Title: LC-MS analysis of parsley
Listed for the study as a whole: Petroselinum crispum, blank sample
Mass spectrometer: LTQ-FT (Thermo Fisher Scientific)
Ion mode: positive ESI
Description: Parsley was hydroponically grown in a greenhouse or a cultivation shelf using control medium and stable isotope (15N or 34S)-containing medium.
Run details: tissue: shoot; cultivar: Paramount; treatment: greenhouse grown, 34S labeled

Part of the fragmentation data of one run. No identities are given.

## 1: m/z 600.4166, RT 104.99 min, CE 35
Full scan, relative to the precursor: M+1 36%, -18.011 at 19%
#M/Z, Abund
582.5713, 1000
508.4363, 795
507.5080, 169
581.8383, 158
526.4418, 118
541.4092, 114
564.5115, 107
506.7654, 92
498.5621, 86
221.2205, 84

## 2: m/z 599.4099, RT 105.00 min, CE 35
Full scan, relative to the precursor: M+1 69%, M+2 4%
#M/Z, Abund
581.4980, 1000
507.3761, 812
563.4771, 149
221.1357, 137
493.3532, 86
541.5399, 79
275.0829, 76
209.1303, 74
539.3708, 69
417.5015, 69

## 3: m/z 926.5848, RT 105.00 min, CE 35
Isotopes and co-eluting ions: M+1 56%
#M/Z, Abund
907.8116, 1000
890.7299, 501
307.0787, 319
680.5429, 303
844.7902, 292
867.8055, 277
836.8716, 256
864.6171, 244
757.5198, 221
877.4916, 198

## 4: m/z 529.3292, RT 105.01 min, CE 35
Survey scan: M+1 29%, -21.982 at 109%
#M/Z, Abund
395.3228, 1000
394.2452, 975
396.3021, 963
393.2556, 711

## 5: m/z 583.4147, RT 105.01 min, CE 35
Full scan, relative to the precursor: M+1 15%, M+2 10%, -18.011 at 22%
#M/Z, Abund
565.3931, 1000
523.3700, 372
403.2338, 207
509.3378, 198
537.2533, 197
547.4090, 166
337.2313, 164
491.3916, 145
411.2689, 127
404.3248, 104

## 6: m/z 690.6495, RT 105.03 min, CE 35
#M/Z, Abund
673.6684, 1000

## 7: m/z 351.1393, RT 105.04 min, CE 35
#M/Z, Abund
332.9547, 1000
291.3212, 910
293.1181, 496

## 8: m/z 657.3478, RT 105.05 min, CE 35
#M/Z, Abund
639.3576, 1000
599.6884, 798

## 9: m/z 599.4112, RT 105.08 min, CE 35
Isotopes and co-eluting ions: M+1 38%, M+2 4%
#M/Z, Abund
507.3660, 1000
581.4135, 547
221.0421, 155
563.4127, 121
281.2316, 71
377.3674, 63
489.3915, 56
441.4337, 51
493.3749, 50
207.1642, 47

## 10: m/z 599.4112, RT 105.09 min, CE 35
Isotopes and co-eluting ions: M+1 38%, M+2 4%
#M/Z, Abund
582.3817, 1000
508.4106, 980
352.2127, 311
520.4431, 285
507.2405, 272
564.5040, 167
221.0359, 127
581.3282, 117
237.1725, 89
222.1334, 88

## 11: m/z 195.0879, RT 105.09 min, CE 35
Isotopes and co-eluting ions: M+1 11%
#M/Z, Abund
137.9470, 1000
153.7695, 24

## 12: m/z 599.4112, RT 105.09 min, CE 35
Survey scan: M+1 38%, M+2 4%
#M/Z, Abund
583.5275, 1000
509.3629, 577
521.2160, 510
352.3105, 216
353.3402, 203
508.4276, 198
248.2077, 182
237.2233, 180
507.7565, 178
578.4588, 143
